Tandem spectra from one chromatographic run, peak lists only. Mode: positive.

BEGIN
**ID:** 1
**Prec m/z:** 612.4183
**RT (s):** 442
> 164.9280  5
> 186.1218  3
> 199.1419  4
> 226.9528  4
> 239.1416  3
> 274.1950  3
> 295.2361  3
> 336.9212  3
> 337.1200  4
> 609.3526  4
> 609.4303  6
> 609.8536  5
> 609.9029  8
> 612.4134  100
END

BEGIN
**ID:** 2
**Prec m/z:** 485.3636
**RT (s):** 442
> 87.0331  4
> 226.9584  7
> 286.9862  5
> 313.2291  6
> 365.9726  6
> 408.2935  5
> 416.3163  3
> 423.3174  3
> 434.4201  3
> 454.3432  5
> 463.4144  4
> 482.3917  4
> 483.2703  4
> 485.3572  100
END

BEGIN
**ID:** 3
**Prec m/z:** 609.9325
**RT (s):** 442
> 117.0947  91
> 157.0973  50
> 200.9471  48
> 244.1455  53
> 336.9171  55
> 338.1085  77
> 348.8855  50
> 397.7810  84
> 481.2677  53
> 553.2484  52
> 600.9332  53
> 607.3128  78
> 607.4103  55
> 608.3901  100
END

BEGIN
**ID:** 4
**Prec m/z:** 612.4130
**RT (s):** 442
> 164.9299  4
> 200.9512  4
> 206.1044  3
> 226.9735  3
> 244.1734  3
> 246.8749  3
> 271.2133  3
> 458.8358  3
> 460.2144  3
> 600.9452  3
> 601.9300  3
> 609.3773  4
> 609.4090  8
> 612.4163  100
END

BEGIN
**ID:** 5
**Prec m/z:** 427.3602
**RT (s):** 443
> 81.0679  36
> 105.9999  51
> 124.1258  39
> 159.1199  45
> 165.0896  36
> 226.9488  61
> 231.2090  36
> 297.1338  45
> 336.3422  38
> 361.2147  38
> 381.3083  42
> 405.0911  42
> 412.3553  38
> 425.2889  100
END

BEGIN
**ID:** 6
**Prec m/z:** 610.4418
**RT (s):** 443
> 153.1351  71
> 185.1273  90
> 200.9532  98
> 270.9839  57
> 279.2012  47
> 301.2766  53
> 337.1050  100
> 393.3467  71
> 459.0157  61
> 553.2870  53
> 563.3462  51
> 587.1597  63
> 607.4021  80
> 608.3723  63
END

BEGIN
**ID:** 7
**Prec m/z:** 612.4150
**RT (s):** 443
> 90.9793  2
> 117.0878  2
> 186.1165  2
> 215.1430  2
> 337.1070  3
> 429.2811  2
> 534.8699  2
> 601.9313  3
> 602.4438  2
> 609.3994  2
> 609.4517  2
> 609.9093  2
> 610.4041  3
> 612.4144  100
END

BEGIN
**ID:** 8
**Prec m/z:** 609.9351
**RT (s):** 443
> 79.0533  48
> 89.0577  50
> 117.0931  91
> 133.0873  57
> 175.1393  64
> 233.1736  100
> 268.9962  71
> 291.2073  61
> 371.2395  52
> 389.2572  66
> 516.8510  71
> 601.4009  75
> 601.9350  48
> 607.4155  71
END

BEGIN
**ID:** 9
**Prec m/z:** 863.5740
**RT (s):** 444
> 90.9771  11
> 186.9082  11
> 221.1382  14
> 226.9490  22
> 447.1058  12
> 609.2368  10
> 657.5176  10
> 785.5382  10
> 804.4596  11
> 814.0108  13
> 817.5603  19
> 861.5339  12
> 861.6254  17
> 863.5660  100
END

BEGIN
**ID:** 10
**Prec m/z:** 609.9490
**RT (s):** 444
> 81.0379  60
> 87.0435  58
> 117.0898  73
> 156.9421  75
> 175.1307  79
> 189.9346  60
> 200.9508  100
> 270.8755  63
> 463.3058  69
> 499.3313  60
> 596.7484  83
> 601.9113  71
> 607.4300  94
> 607.4777  79
END

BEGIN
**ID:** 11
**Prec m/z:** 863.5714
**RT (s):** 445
> 99.0823  8
> 174.9503  8
> 183.1039  12
> 254.1357  9
> 326.8286  12
> 326.8786  9
> 516.1887  9
> 589.9659  10
> 665.9011  10
> 801.0983  10
> 817.5785  9
> 859.7100  10
> 860.5468  15
> 863.5749  100
END

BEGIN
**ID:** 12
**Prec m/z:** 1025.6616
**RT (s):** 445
> 88.0497  6
> 90.9756  5
> 243.9498  5
> 280.9139  7
> 299.1473  5
> 334.8546  6
> 342.8098  7
> 437.2032  7
> 515.1839  7
> 856.6473  6
> 908.0738  7
> 1021.6964  6
> 1022.7217  7
> 1025.6581  100
END

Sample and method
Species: Homo sapiens
Mass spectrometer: maXis
Study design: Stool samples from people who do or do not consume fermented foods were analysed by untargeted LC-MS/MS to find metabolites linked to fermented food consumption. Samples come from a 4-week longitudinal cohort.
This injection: material: feces
Dataset: Danone fermentation study
Accession: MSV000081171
